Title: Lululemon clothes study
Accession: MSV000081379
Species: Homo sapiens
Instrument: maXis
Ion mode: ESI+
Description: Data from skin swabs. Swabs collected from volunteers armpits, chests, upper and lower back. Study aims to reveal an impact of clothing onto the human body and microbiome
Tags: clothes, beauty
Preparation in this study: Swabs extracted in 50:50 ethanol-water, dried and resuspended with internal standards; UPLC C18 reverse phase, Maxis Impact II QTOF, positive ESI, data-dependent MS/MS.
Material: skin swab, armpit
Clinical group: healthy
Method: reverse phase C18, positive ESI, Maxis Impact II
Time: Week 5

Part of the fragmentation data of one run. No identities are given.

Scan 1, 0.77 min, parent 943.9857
# Peak m/z	Relative
626.7606	135
808.8038	191
822.5792	42
851.0598	149
852.1465	191
861.6895	120
863.5905	99
878.0883	142
926.8657	92
943.9965	999

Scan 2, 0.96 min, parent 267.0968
# Peak m/z	Relative
97.0657	257
147.0313	198
185.0528	242
189.0457	184
197.0473	220
208.0890	154
209.0755	198
231.0754	162
243.0325	147
246.9131	154
251.1588	228
255.9885	287
257.0251	287
267.0992	999

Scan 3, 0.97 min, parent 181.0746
# Peak m/z	Relative
97.9684	152
123.0430	174
123.0762	145
137.0807	195
138.0662	217
141.9589	217
142.9977	181
158.0235	159
159.9394	166
159.9696	405
162.0062	195
170.0501	188
174.0414	195
181.0715	999

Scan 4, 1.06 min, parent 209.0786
# Peak m/z	Relative
93.0717	140
127.0761	174
127.1120	97
145.1010	127
149.0560	207
175.1413	89
185.0826	102
186.9976	110
190.0464	63
191.0140	59
192.9731	97
209.0777	999

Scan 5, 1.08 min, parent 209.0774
# Peak m/z	Relative
105.0296	223
149.0692	223
150.0677	200
151.0721	146
191.2453	108
192.9964	169
193.0424	161
200.8957	123
209.0787	999

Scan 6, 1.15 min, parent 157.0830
# Peak m/z	Relative
86.0988	135
97.9939	182
103.9709	196
113.0933	189
138.9943	142
139.9656	115
141.0515	182
157.0811	999

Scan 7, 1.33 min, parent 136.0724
# Peak m/z	Relative
128.5462	257
136.0743	999

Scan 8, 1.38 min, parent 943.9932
# Peak m/z	Relative
183.0965	202
540.7633	149
622.8325	184
640.8832	105
648.8431	184
711.3558	210
744.7820	140
776.9982	193
797.8699	193
799.0573	307
824.7502	237
897.1682	131
921.9785	193
943.9905	999

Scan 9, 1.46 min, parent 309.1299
# Peak m/z	Relative
117.0927	229
119.0229	96
120.0789	150
224.8843	102
240.8950	193
242.9114	205
245.0827	217
263.0818	144
265.0850	102
266.1788	114
289.9165	132
305.9715	72
309.1299	999

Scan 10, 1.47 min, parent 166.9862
# Peak m/z	Relative
84.9608	192
102.9712	256
130.9485	248
130.9644	160
132.8904	152
139.1142	200
141.0398	256
146.0429	376
148.9744	224
150.0092	160
166.9878	999

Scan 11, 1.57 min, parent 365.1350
# Peak m/z	Relative
188.0694	270
207.0561	144
268.8824	315
269.0849	198
279.3504	306
299.2716	144
341.8530	243
342.4203	234
344.0030	270
365.1377	999

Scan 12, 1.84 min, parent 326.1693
# Peak m/z	Relative
152.0820	208
179.0767	134
181.0819	174
208.1548	201
209.0868	215
238.2009	168
264.1744	114
266.1070	134
268.1315	141
269.0356	127
276.9189	154
282.1797	228
308.1591	174
326.1712	999

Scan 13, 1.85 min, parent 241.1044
# Peak m/z	Relative
97.9879	179
181.0917	273
196.1256	85
199.0649	299
219.1689	239
223.0452	171
225.1140	222
241.1024	999

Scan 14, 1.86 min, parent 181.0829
# Peak m/z	Relative
85.0671	218
123.0805	211
125.0591	218
131.9781	169
133.9507	190
139.0741	204
139.9656	190
141.9659	190
142.0632	211
157.9689	232
159.9644	197
165.0901	190
177.9778	528
181.0820	999

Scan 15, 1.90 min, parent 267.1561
# Peak m/z	Relative
111.0820	230
114.9690	143
191.0497	143
209.0812	143
227.0966	174
245.1014	182
249.1461	262
265.1369	143
267.1563	999

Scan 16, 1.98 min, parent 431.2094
# Peak m/z	Relative
111.0804	364
147.0745	373
201.0501	336
219.0644	233
233.0794	247
257.1156	238
257.1513	999
258.1502	233
260.9765	187
269.0847	173
275.1590	266
329.1103	383
331.0931	280
415.1121	210

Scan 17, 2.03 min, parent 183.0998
# Peak m/z	Relative
97.9693	285
106.0401	241
125.0597	464
129.9771	285
141.0940	321
141.9588	455
153.1966	214
155.0657	223
155.1054	312
159.9680	651
165.0916	749
175.0225	294
178.9781	241
183.0990	999

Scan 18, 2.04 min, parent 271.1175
# Peak m/z	Relative
121.0628	215
157.0485	207
159.0614	296
170.0577	222
213.0708	185
227.1564	207
228.0698	200
231.1054	200
234.9052	185
237.9243	215
252.0809	185
253.1444	192
262.1037	244
271.1181	999

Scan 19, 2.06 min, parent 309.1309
# Peak m/z	Relative
121.0366	229
146.9757	211
195.0952	220
230.8846	257
245.0233	293
252.8753	779
260.1248	92
283.0135	110
292.1961	183
309.1281	999

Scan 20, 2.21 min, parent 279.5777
# Peak m/z	Relative
124.9922	161
157.0983	170
170.0508	174
173.0075	259
179.0686	143
196.0558	178
203.0461	156
211.0552	161
238.0287	138
241.0430	245
250.7356	183
259.0634	143
268.0688	999
277.0709	241

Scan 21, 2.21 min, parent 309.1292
# Peak m/z	Relative
99.0395	173
154.0975	179
185.0878	192
186.0834	173
267.0726	192
268.0597	269
269.0681	205
270.9202	237
281.1469	173
288.0879	192
293.0168	173
298.0321	186
307.1251	179
309.1292	999

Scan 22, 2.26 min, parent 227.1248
# Peak m/z	Relative
95.0553	185
109.0637	296
111.0925	204
125.0592	204
143.0970	314
149.0692	176
182.0822	139
192.0806	148
205.1092	305
209.0784	185
210.1538	176
212.0751	305
225.0724	185
227.1274	999

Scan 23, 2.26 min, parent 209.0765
# Peak m/z	Relative
95.0514	180
98.9940	36
99.0456	203
121.1002	84
149.0594	120
156.0470	138
163.1107	120
164.1092	102
178.0577	281
191.0250	108
191.0635	185
194.0558	180
209.0789	999

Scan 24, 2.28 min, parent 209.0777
# Peak m/z	Relative
97.0991	174
149.0595	144
149.0984	212
151.0697	212
165.0904	182
170.9942	129
178.0667	197
190.1315	159
190.9507	182
193.1475	174
194.0536	151
195.0647	227
209.0771	999

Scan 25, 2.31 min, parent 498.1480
# Peak m/z	Relative
97.0263	268
115.0373	284
185.0817	999
208.0457	276
241.0555	284
251.1247	325
267.1216	422
269.0748	260
270.1342	333
281.1368	252
283.1564	268
441.0872	292
460.1304	260
480.6583	333

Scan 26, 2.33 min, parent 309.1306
# Peak m/z	Relative
111.0860	154
143.0427	166
156.8887	142
175.1146	154
181.0487	166
195.1144	179
199.0564	160
227.0362	210
228.0005	142
235.0729	166
251.1249	166
291.0327	166
298.0870	142
309.1324	999

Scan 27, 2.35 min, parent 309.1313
# Peak m/z	Relative
116.0734	218
173.0338	274
182.9402	246
204.1518	162
211.0669	148
229.0785	183
237.1080	239
245.1323	204
251.1428	162
259.0626	225
289.0996	190
290.1604	176
307.1148	253
309.1321	999

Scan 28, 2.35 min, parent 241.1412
# Peak m/z	Relative
93.0678	70
122.1081	100
125.0925	92
145.0457	131
151.0719	135
153.0710	126
167.0690	87
184.0679	135
195.0673	175
197.0499	70
207.1397	100
221.0688	100
223.1255	92
241.1394	999

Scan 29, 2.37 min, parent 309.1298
# Peak m/z	Relative
115.0436	300
151.0694	214
158.0934	157
192.1107	200
210.0987	157
222.0736	257
251.1192	164
265.1463	171
284.0595	214
289.9839	200
293.0918	157
293.1498	228
300.1399	221
309.1301	999

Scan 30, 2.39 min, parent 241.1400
# Peak m/z	Relative
100.0470	144
107.0845	239
137.0898	144
149.0886	122
155.1043	172
164.0811	150
184.9444	139
191.0332	122
196.1425	161
197.1255	155
211.1133	161
225.1113	144
229.0847	166
241.1406	999

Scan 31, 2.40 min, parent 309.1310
# Peak m/z	Relative
95.0883	365
101.0474	270
111.0778	214
160.9938	301
168.0486	285
175.1307	246
230.9482	214
248.1286	238
249.0751	270
251.1619	214
255.0366	246
272.1249	198
307.1325	357
309.1305	999

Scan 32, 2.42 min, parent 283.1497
# Peak m/z	Relative
93.0698	141
153.0513	141
179.0423	188
181.0920	152
190.0739	152
210.0702	152
237.8663	157
259.0258	235
262.0363	194
263.9094	141
265.1426	157
266.9137	146
270.0626	188
283.1528	999

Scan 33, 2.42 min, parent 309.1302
# Peak m/z	Relative
117.0928	184
143.0025	184
195.0202	213
200.0639	177
209.0803	227
214.0635	269
225.0874	227
249.1082	262
253.9724	255
261.0573	191
292.1691	234
299.1269	220
307.1534	205
309.1307	999

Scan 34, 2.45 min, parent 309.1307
# Peak m/z	Relative
121.0446	234
135.0431	151
155.0881	201
172.9579	162
203.0266	156
206.0399	151
211.0843	156
233.0653	173
249.9292	195
264.1292	145
267.1314	162
284.1268	145
289.0963	173
309.1314	999

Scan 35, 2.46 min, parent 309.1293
# Peak m/z	Relative
86.1044	184
139.0554	258
140.8341	204
162.9987	238
209.1215	184
230.8877	190
254.8776	170
281.0972	190
289.1710	217
293.1297	184
293.2047	258
297.0672	238
307.1779	224
309.1306	999

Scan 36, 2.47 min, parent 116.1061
# Peak m/z	Relative
113.9634	138
114.0718	181
116.1048	999

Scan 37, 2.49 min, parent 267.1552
# Peak m/z	Relative
105.0479	167
109.0617	167
115.9598	151
165.0110	145
170.1202	145
171.0670	190
187.0766	184
189.0839	184
207.0991	162
229.0063	145
235.0795	167
249.1106	262
249.1430	145
267.1573	999

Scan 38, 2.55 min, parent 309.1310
# Peak m/z	Relative
161.0823	185
175.0095	243
195.0591	328
222.0769	221
231.1510	228
265.1401	243
266.0813	271
273.1904	200
276.0748	321
283.0739	257
289.1710	214
300.1161	307
307.1439	278
309.1305	999

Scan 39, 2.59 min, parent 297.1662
# Peak m/z	Relative
97.0323	235
135.0849	235
149.0583	292
173.0549	252
176.0015	235
185.0934	252
191.1062	268
239.0255	244
245.1117	260
250.0774	235
251.0798	260
257.0729	252
295.1482	260
297.1673	999

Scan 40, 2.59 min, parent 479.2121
# Peak m/z	Relative
107.0227	95
128.0707	231
131.0555	167
131.0589	162
133.0508	98
137.0617	104
151.0427	95
171.1139	115
191.0786	404
192.0828	136
249.1073	133
251.1006	999
252.1008	95
274.0666	90

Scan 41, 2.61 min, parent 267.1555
# Peak m/z	Relative
112.9665	40
117.0519	40
126.0613	44
187.0958	53
191.1187	56
201.1330	60
204.1322	42
221.1491	74
224.0103	44
231.1391	44
249.1487	44
250.9413	45
261.0670	51
267.1556	999

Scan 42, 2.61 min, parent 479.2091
# Peak m/z	Relative
157.0887	244
177.0998	307
191.0769	393
192.0615	283
219.0898	268
237.0869	252
251.1022	999
251.1258	362
266.1131	291
278.1968	260
293.1410	283
297.1156	370
301.0797	275
315.1253	511

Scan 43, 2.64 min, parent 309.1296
# Peak m/z	Relative
97.0638	186
149.0935	166
195.1009	160
204.0895	171
237.0285	171
249.0708	171
249.1053	145
251.1178	155
270.1215	166
276.8829	150
281.0573	140
284.1003	145
307.1580	191
309.1317	999

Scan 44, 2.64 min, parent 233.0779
# Peak m/z	Relative
103.0491	258
139.0790	299
140.0742	136
175.0965	238
176.1073	122
198.1195	109
201.9670	163
210.0875	238
215.0407	265
215.1225	190
217.0752	170
230.0836	163
233.0776	999

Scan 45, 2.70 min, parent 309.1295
# Peak m/z	Relative
101.0554	172
155.0658	230
187.0329	149
193.0782	184
194.0590	235
211.0873	172
215.0669	155
224.0368	166
249.0706	172
257.0665	144
295.0934	155
297.0432	207
307.1637	281
309.1304	999

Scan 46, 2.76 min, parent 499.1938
# Peak m/z	Relative
126.9346	165
186.0742	155
211.0409	204
271.1106	145
280.1362	145
297.1872	145
313.0944	170
364.0891	184
415.6711	213
431.0197	170
456.1579	145
491.1455	155
493.9476	175
499.1922	999

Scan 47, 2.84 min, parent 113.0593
# Peak m/z	Relative
113.0596	999
113.0897	150

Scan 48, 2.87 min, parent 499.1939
# Peak m/z	Relative
137.0569	114
181.0499	999
184.0381	86
199.0630	129
237.0081	102
241.1143	104
254.9790	100
273.0222	104
343.1022	177
344.0689	82
344.1138	104
360.0872	84
399.0634	102
499.1926	216

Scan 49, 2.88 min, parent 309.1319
# Peak m/z	Relative
109.0698	163
126.0968	163
171.9744	158
181.0503	576
199.0621	214
225.0393	163
238.9575	168
277.0481	204
279.0638	163
286.0645	168
287.9325	163
307.1182	194
307.1485	224
309.1323	999

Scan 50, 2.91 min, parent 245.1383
# Peak m/z	Relative
96.0948	549
112.0853	577
125.0974	788
163.0469	436
165.0312	450
171.1001	464
174.0464	521
179.0740	450
189.1073	563
190.1038	450
212.0619	436
223.0927	436
227.1341	999
236.0817	507

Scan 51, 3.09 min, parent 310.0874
# Peak m/z	Relative
136.9942	524
167.0587	524
177.0572	573
192.9897	540
209.0121	573
209.1330	589
218.0561	573
221.0719	720
245.0764	524
263.0873	524
271.1205	753
273.0850	557
273.1903	573
291.1023	999

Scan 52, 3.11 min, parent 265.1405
# Peak m/z	Relative
125.0547	69
147.0144	65
163.0750	78
167.1102	67
183.1317	73
190.0514	69
197.1227	80
209.1014	63
209.1215	103
238.2195	63
245.0827	63
247.0476	63
249.1099	63
265.1411	999

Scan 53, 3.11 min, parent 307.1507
# Peak m/z	Relative
118.0861	82
121.0410	65
132.1110	70
170.0553	63
171.1191	68
184.0707	63
217.0897	70
263.0810	80
273.1838	77
289.1391	82
295.0661	70
297.1050	72
305.1452	77
307.1516	999

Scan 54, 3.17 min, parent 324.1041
# Peak m/z	Relative
99.0554	422
107.0466	619
151.0744	605
217.0926	422
223.1375	422
233.0672	450
241.0866	422
247.0600	450
259.2904	535
267.0837	999
280.1030	464
288.2032	549
300.0747	436
309.1390	506

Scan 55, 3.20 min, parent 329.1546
# Peak m/z	Relative
122.0882	202
147.1156	181
173.0940	159
195.1340	170
207.0816	175
212.0888	186
255.1890	144
257.1013	175
277.0580	149
293.1225	181
293.1702	144
304.9060	144
327.1734	308
329.1584	999

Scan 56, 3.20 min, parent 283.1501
# Peak m/z	Relative
111.0777	169
141.0727	156
186.0780	250
215.0871	200
219.0274	169
229.2110	162
237.1079	262
241.0863	181
243.0166	194
263.0814	162
264.2067	175
265.1831	169
281.1346	162
283.1504	999

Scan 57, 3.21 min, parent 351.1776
# Peak m/z	Relative
195.1033	176
211.0466	192
255.1349	214
256.0678	148
258.0762	187
263.1137	170
267.0890	252
275.0793	154
275.1421	209
289.0879	220
295.0794	209
333.1162	148
349.1249	198
351.1784	999

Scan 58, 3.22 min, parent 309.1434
# Peak m/z	Relative
99.0819	35
121.0404	55
222.0766	38
273.1198	78
291.1332	865
292.1363	196
307.1527	51
309.1432	999

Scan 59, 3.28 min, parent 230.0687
# Peak m/z	Relative
105.0326	271
106.0368	145
149.0613	192
150.0643	290
160.9898	232
178.9996	148
181.0342	123
195.1120	130
197.0088	170
209.0899	159
215.0219	319
216.0276	159
225.0645	134
230.0709	999

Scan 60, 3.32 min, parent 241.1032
# Peak m/z	Relative
85.0672	221
99.0396	201
105.0357	181
125.0949	349
136.0728	141
141.1274	161
169.1010	181
204.1094	154
207.1450	275
221.8248	74
222.1245	141
223.1258	161
237.1205	201
241.1042	999

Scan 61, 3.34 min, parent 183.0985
# Peak m/z	Relative
89.9514	225
97.9665	232
112.1109	155
131.9807	211
137.1272	148
138.0991	183
155.0462	169
159.9663	204
164.1170	218
171.0698	204
177.9818	169
179.1064	190
181.0653	211
183.1000	999

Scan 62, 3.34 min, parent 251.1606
# Peak m/z	Relative
95.0845	103
109.0992	79
127.1480	111
159.1245	143
162.1026	91
175.0703	119
176.0466	127
179.1037	91
208.0805	147
213.1003	123
234.9545	87
235.1336	139
242.1084	139
251.1622	999

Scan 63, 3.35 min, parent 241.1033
# Peak m/z	Relative
97.0658	116
125.0994	132
181.0840	53
187.0223	143
195.1316	95
196.0368	180
205.0438	137
219.0515	100
223.0908	174
223.1259	79
223.1467	122
223.9358	90
225.1145	137
241.1049	999

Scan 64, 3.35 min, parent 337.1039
# Peak m/z	Relative
107.0888	135
116.0071	135
121.0389	186
123.0387	145
175.0360	155
176.0730	181
233.1174	140
243.0265	166
249.0992	191
281.1175	176
310.0960	166
319.2169	202
335.1832	160
337.1060	999

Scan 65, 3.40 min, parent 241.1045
# Peak m/z	Relative
113.0658	202
142.0229	237
155.0558	289
161.1024	272
181.1239	237
194.0562	228
201.0338	210
203.0663	245
205.1233	237
205.2060	272
209.0897	245
220.0573	254
223.0184	237
241.1048	999

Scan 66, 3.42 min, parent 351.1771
# Peak m/z	Relative
95.0825	508
121.0366	559
127.1187	525
215.0115	457
235.0967	999
242.1020	491
251.1272	999
258.1149	457
277.1281	542
293.1403	728
302.0928	762
317.2130	559
349.1666	661
349.2029	762

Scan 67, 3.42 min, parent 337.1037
# Peak m/z	Relative
203.0949	172
207.1363	287
212.0722	229
213.1234	205
227.0607	180
238.1642	188
251.0483	213
293.1331	254
309.0831	246
317.1811	172
319.1526	270
335.1783	352
335.2245	172
337.1060	999

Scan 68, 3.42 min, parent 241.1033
# Peak m/z	Relative
134.0085	216
152.1068	172
153.0760	140
161.1101	178
163.0776	185
177.0175	178
188.9197	146
193.1226	210
195.1815	146
205.0835	153
212.1012	197
213.0710	229
239.0533	153
241.1056	999

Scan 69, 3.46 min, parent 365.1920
# Peak m/z	Relative
117.0926	189
195.0728	209
206.0826	196
256.0646	215
289.1448	196
301.1862	183
318.1674	229
321.1833	255
324.0377	189
331.1455	300
331.1962	202
347.1789	307
363.1830	183
365.1897	999

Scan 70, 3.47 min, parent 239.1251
# Peak m/z	Relative
110.1018	541
147.0408	603
154.1198	999
154.9814	603
161.0619	603
175.1094	603
176.0673	562
183.1584	728
193.0839	958
204.1347	624
208.0801	978
220.1075	708
220.9296	666
239.1245	958

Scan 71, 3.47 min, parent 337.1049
# Peak m/z	Relative
107.0514	206
112.0790	213
145.0841	279
176.0700	235
179.0580	191
197.1784	191
221.0983	220
226.0891	228
267.0337	191
291.1075	220
301.1586	206
335.1860	338
335.2715	220
337.1046	999

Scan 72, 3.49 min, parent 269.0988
# Peak m/z	Relative
123.1145	226
137.0989	240
163.0748	198
207.1504	192
223.1284	185
227.1234	198
232.1237	205
250.9596	192
251.1300	192
251.1647	233
252.9194	219
253.1412	178
259.0529	246
269.1011	999

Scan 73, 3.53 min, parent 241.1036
# Peak m/z	Relative
107.0454	248
108.0905	289
135.1034	248
157.0836	264
167.0716	215
183.0509	305
183.0967	289
195.0814	305
199.0708	281
212.9199	272
214.0285	215
225.1143	223
231.0857	248
241.1058	999

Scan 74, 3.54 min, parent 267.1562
# Peak m/z	Relative
83.0352	189
107.0598	169
121.0279	216
123.0408	189
151.0757	223
215.0582	196
222.9889	189
227.1867	196
229.9838	175
231.1450	169
249.1388	230
250.1499	223
251.0736	175
267.1556	999

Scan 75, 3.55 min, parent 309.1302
# Peak m/z	Relative
107.0454	199
109.1032	230
120.0287	179
189.1086	237
215.1808	186
216.1401	199
229.0515	192
233.1567	205
245.0577	179
262.1007	186
288.1104	211
290.1302	230
307.1582	205
309.1303	999

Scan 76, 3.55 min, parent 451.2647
# Peak m/z	Relative
137.0945	170
225.1053	247
229.1450	182
267.1565	176
276.1708	200
277.1095	188
281.1206	176
289.0863	435
316.0011	188
354.1979	217
378.2306	182
449.2130	353
449.2537	417
451.2674	999

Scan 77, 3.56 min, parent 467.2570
# Peak m/z	Relative
142.0442	241
192.1550	248
208.0716	233
239.0715	270
249.1436	416
251.0923	233
254.1531	262
408.1373	233
461.1136	248
464.2578	299
465.2065	248
465.2612	430
465.3183	284
467.2587	999

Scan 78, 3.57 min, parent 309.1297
# Peak m/z	Relative
111.1176	395
113.0601	430
193.0560	348
209.1444	383
247.0872	407
259.0979	372
264.1615	383
265.0932	465
268.0697	430
275.0333	418
279.1472	348
293.0963	395
307.1584	453
309.1286	999

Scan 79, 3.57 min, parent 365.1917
# Peak m/z	Relative
109.0283	305
117.0883	259
162.0973	259
165.0902	259
186.0917	287
186.1216	259
187.1118	287
195.0963	389
215.1398	259
219.0953	314
235.0915	268
251.0923	324
363.1807	398
365.1907	999

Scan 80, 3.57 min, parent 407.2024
# Peak m/z	Relative
165.0672	271
189.0811	279
199.0987	225
217.0632	279
217.1086	232
233.1121	271
233.1596	240
241.0401	279
321.6797	232
329.1953	225
389.0425	287
405.1912	287
405.2249	232
407.2039	999

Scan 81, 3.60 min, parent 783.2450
# Peak m/z	Relative
106.0709	248
114.0526	215
181.0462	255
182.0613	221
183.0129	228
221.1221	208
256.1156	241
365.0872	235
401.1189	315
425.1217	228
478.4995	228
497.1547	228
546.6743	221
783.2479	999

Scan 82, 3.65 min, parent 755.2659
# Peak m/z	Relative
167.0715	233
179.1088	221
303.0938	239
333.1746	203
337.1061	999
337.1397	461
337.2018	203
338.1104	257
338.1483	269
415.2345	293
474.2011	209
540.5641	281
683.2701	209
752.7380	233

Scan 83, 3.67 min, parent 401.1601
# Peak m/z	Relative
105.0703	761
131.0828	666
143.1119	951
173.0678	999
179.1433	761
221.1339	761
229.1327	714
242.1017	714
293.1805	809
299.1265	714
305.9677	690
319.0989	761
367.2154	785
399.1951	904

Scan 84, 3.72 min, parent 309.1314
# Peak m/z	Relative
109.0636	197
123.0451	153
155.1104	217
179.1114	153
189.1206	177
210.0872	153
211.1656	172
221.1754	300
225.0924	335
232.1177	157
251.0828	217
290.0926	226
301.1794	202
309.1330	999

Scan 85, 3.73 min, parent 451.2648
# Peak m/z	Relative
97.0617	203
121.1044	151
171.1033	182
187.0764	151
228.0277	213
240.1288	172
251.1175	286
289.1402	156
335.1476	213
414.2224	172
418.1351	161
449.2127	323
449.2538	177
451.2650	999

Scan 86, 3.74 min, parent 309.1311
# Peak m/z	Relative
117.0537	151
147.0431	190
155.1061	206
166.0972	151
193.1527	301
211.1700	301
221.1190	190
245.1259	179
247.1192	167
273.1932	156
275.2048	156
290.2077	167
291.1482	167
309.1314	999

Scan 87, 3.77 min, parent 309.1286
# Peak m/z	Relative
123.0826	110
150.0895	119
151.1233	119
187.1472	115
189.1248	115
196.0531	155
210.1623	110
211.1729	203
229.1025	119
247.0912	141
291.1654	115
293.1840	115
301.0377	146
309.1312	999

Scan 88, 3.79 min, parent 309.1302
# Peak m/z	Relative
85.0690	259
191.1075	259
192.0972	294
193.1391	285
214.0926	375
223.0484	268
224.1353	285
232.0724	259
260.0478	277
275.1951	312
289.1811	312
293.2134	375
307.1537	259
309.1327	999

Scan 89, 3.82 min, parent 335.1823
# Peak m/z	Relative
93.0641	128
115.1165	144
137.0549	148
189.0732	160
207.1078	124
219.1735	132
219.2195	169
223.0843	124
231.0604	136
246.0753	148
273.0228	124
325.6643	144
333.1751	128
335.1828	999

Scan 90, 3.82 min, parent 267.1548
# Peak m/z	Relative
91.0521	228
94.0368	173
128.9531	160
149.1033	173
154.0064	179
159.0843	191
163.1184	166
189.1307	234
219.1133	284
232.1484	185
237.0072	166
248.1163	204
254.0836	166
267.1583	999

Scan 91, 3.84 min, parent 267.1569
# Peak m/z	Relative
125.0215	140
141.0872	213
165.0930	198
165.8488	294
181.0492	176
185.0151	176
198.0691	235
215.0964	250
223.1141	191
230.9424	169
231.1362	198
256.1353	220
258.1280	228
267.1557	999
